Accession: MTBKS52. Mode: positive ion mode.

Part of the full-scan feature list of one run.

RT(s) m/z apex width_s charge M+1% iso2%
1054 714.663 4.5e1 5 - - -
1054 567.570 4.4e1 6 - - -
1054 561.515 4.2e1 8 - - -
1054 679.682 4.2e1 2 - - -
1054 587.530 3.9e1 7 - - -
1054 689.665 3.7e1 4 - - -
1054 559.497 3.0e1 9 - - -
1054 492.457 2.2e1 10 - - -
1054 764.741 2.0e1 11 - - -
1054 149.938 1.0e1 4 - - -
1054 645.608 4.9e1 10 - - -
1054 112.088 2.4e1 9 - - -
1055 413.270 3.3e1 6 - - -
1055 512.513 3.3e1 6 - - -
1055 558.490 2.2e1 4 - - -
1055 128.146 2.1e1 3 - - -
1055 102.130 4.8e1 6 - - -
1055 498.509 3.1e1 7 - - -
1055 667.684 2.2e1 5 - - -
1055 589.433 1.7e1 4 - - -
1056 588.547 5.0e1 6 - - -
1056 145.991 3.6e1 6 - - -
1056 445.322 3.6e1 17 - - -
1056 313.238 3.0e1 8 - - -
1056 543.468 2.7e1 4 - - -
1056 359.245 1.4e1 5 - - -
1056 147.938 1.3e1 4 - - -
1056 704.687 4.9e1 4 - - -
1056 522.497 3.9e1 4 - - -
1056 537.511 3.4e1 2 - - -
1057 708.510 3.1e1 5 - - -
1057 781.207 2.6e1 4 - - -
1057 102.093 2.1e1 6 - - -
1057 265.972 4.9e1 6 - - -
1057 671.622 4.7e1 14 - - -
1057 560.511 4.7e1 3 - - -
1057 586.524 4.1e1 8 - - -
1057 698.638 3.9e1 2 - - -
1057 430.924 3.7e1 5 - - -
1057 641.575 3.7e1 6 - - -
1057 553.545 3.5e1 7 - - -
1057 585.503 2.8e1 5 - - -
1057 331.210 2.1e1 5 - - -
1058 722.696 4.8e1 3 - - -
1058 708.705 4.8e1 5 - - -
1058 601.541 4.5e1 12 - - -
1058 714.683 3.7e1 5 - - -
1058 129.992 3.5e1 10 - - -
1058 758.714 3.4e1 4 - - -
1058 523.497 3.2e1 10 - - -
1058 546.498 3.2e1 5 - - -
1058 570.603 3.0e1 13 - - -
1058 752.699 2.9e1 8 - - -
1058 507.469 2.3e1 8 - - -
1058 401.944 1.9e1 7 - - -
1058 675.661 4.9e1 2 - - -
1058 716.689 4.1e1 6 - - -
1058 362.933 2.9e1 6 - - -
1058 597.514 2.7e1 7 - - -
1058 506.474 2.3e1 8 - - -
1058 469.929 2.0e1 4 - - -
1058 135.005 1.5e1 9 - - -
1058 789.642 1.5e1 4 - - -
1059 694.501 3.2e1 5 - - -
1059 410.351 1.5e1 5 - - -
1059 642.594 4.9e1 12 - - -
1059 572.490 4.6e1 4 - - -
1059 734.684 4.3e1 4 - - -
1059 558.495 2.9e1 9 - - -
1059 505.444 2.2e1 5 - - -
1059 498.906 1.9e1 5 - - -
1059 421.346 1.1e1 6 - - -
1060 536.518 5.2e1 12 - - -
1060 534.498 4.9e1 9 - - -
1060 575.538 4.8e1 7 - - -
1060 639.572 3.5e1 3 - - -
1060 496.483 3.3e1 10 - - -
1060 663.467 3.1e1 10 - - -
1060 508.489 2.7e1 5 - - -
1060 501.402 1.9e1 8 - - -
1060 575.396 1.5e1 3 - - -
1060 640.587 4.5e1 5 - - -
1060 720.694 4.1e1 6 - - -
1060 533.480 3.4e1 9 - - -
1060 544.485 2.3e1 7 - - -
1060 494.477 2.2e1 6 - - -
1061 625.642 3.5e1 4 - - -
1061 547.506 3.2e1 4 - - -
1061 527.431 2.4e1 3 - - -
1061 551.532 5.2e1 5 - - -
1061 685.626 3.9e1 5 - - -
1061 510.501 3.5e1 14 - - -
1061 494.466 2.8e1 10 - - -
1061 366.332 1.6e1 8 - - -
1061 797.538 1.3e1 4 - - -
1062 656.612 4.9e1 6 - - -
1062 677.678 4.7e1 2 - - -
1062 613.549 4.5e1 8 - - -
1062 754.704 3.3e1 7 - - -
1062 429.322 2.9e1 11 - - -
1062 479.439 1.4e1 8 - - -
1062 410.363 1.3e1 3 - - -
1062 629.577 4.9e1 7 - - -
1062 684.636 4.3e1 3 - - -
1062 473.353 2.8e1 4 - - -
1062 695.518 2.2e1 5 - - -
1063 524.522 4.4e1 6 - - -
1063 522.504 3.9e1 8 - - -
1063 217.112 2.6e1 6 - - -
1063 708.517 2.6e1 8 - - -
1063 313.237 2.3e1 2 - - -
1063 752.517 2.2e1 4 - - -
1063 585.619 1.9e1 5 - - -
1063 542.457 1.6e1 5 - - -
1063 265.970 3.1e1 4 - - -
1063 482.454 2.8e1 5 - - -
1063 503.425 2.4e1 6 - - -
1063 406.343 2.4e1 6 - - -
1063 541.560 2.1e1 4 - - -
1063 492.451 2.0e1 5 - - -
1063 780.730 1.8e1 5 - - -
1063 861.668 1.6e1 5 - - -
1063 147.987 1.4e1 6 - - -
1063 380.336 1.4e1 2 - - -
1064 559.497 3.9e1 5 - - -
1064 505.454 2.3e1 7 - - -
1064 752.690 2.3e1 4 - - -
1064 495.466 2.2e1 10 - - -
1064 475.401 1.6e1 4 - - -
1064 136.025 1.2e1 8 - - -
1064 704.698 4.8e1 6 - - -
1064 561.512 4.2e1 5 - - -
1064 626.572 4.1e1 3 - - -
1064 535.503 3.8e1 22 - - -
1064 514.530 2.4e1 3 - - -
1064 493.448 1.9e1 7 - - -
1064 335.282 1.3e1 6 - - -
1064 165.121 1.2e1 6 - - -
1065 548.518 5.3e1 3 - - -
1065 670.619 4.8e1 11 - - -
1065 549.514 4.3e1 5 - - -
1065 699.651 3.8e1 5 - - -
1065 586.536 3.5e1 4 - - -
1065 556.586 2.9e1 5 - - -
1065 694.510 2.9e1 5 - - -
1065 609.479 2.5e1 4 - - -
1065 543.461 2.3e1 4 - - -
1065 371.279 2.0e1 13 - - -
1065 512.417 1.3e1 5 - - -
1065 536.515 4.9e1 4 - - -
1065 401.292 3.6e1 8 - - -
1065 683.635 3.6e1 6 - - -
1065 612.657 3.2e1 2 - - -
1065 555.484 2.2e1 4 - - -
1065 479.432 2.0e1 4 - - -
1066 526.539 4.6e1 6 - - -
1066 655.601 4.5e1 7 - - -
1066 539.533 4.2e1 11 - - -
1066 357.266 3.8e1 3 - - -
1066 498.502 3.3e1 7 - - -
1066 507.464 3.1e1 3 - - -
1066 639.659 2.5e1 6 - - -
1066 147.937 1.8e1 6 - - -
1066 511.490 1.7e1 5 - - -
1066 422.330 1.7e1 3 - - -
1066 336.316 1.4e1 5 - - -
1067 385.295 3.1e1 6 - - -
1067 273.175 2.5e1 5 - - -
1067 493.453 2.5e1 6 - - -
1067 678.684 5.3e1 4 - - -
1067 659.635 4.7e1 4 - - -
1067 665.680 4.2e1 4 - - -
1067 547.498 3.7e1 13 - - -
1068 597.611 4.4e1 4 - - -
1069 813.556 3.2e1 3 - - -
1069 192.984 3.6e1 2 - - -
1070 139.929 4.0e1 5 - - -
1070 224.997 3.1e1 4 - - -
1070 158.009 4.7e1 3 - - -
1070 124.964 3.3e1 5 - - -
1070 142.964 3.1e1 4 - - -
1072 109.023 2.1e1 16 - - -
1072 102.020 1.5e1 4 - - -
1072 425.765 3.7e1 5 - - -
1072 280.919 2.1e1 5 - - -
1073 353.838 5.1e1 5 - - -
1073 286.889 5.0e1 3 - - -
1073 355.850 2.2e1 4 - - -
1073 558.668 2.1e1 4 - - -
1073 139.472 1.9e1 4 - - -
1073 423.769 1.9e1 3 - - -
1073 133.932 4.6e1 5 - - -
1073 272.890 4.3e1 3 - - -
1073 283.921 2.2e1 4 - - -
1073 414.752 2.0e1 4 - - -
1073 400.738 1.3e1 3 - - -
1074 174.961 4.2e1 5 - - -
1074 153.990 2.9e1 6 - - -
1074 211.897 9.1e0 5 - - -
1075 163.993 2.7e1 2 - - -
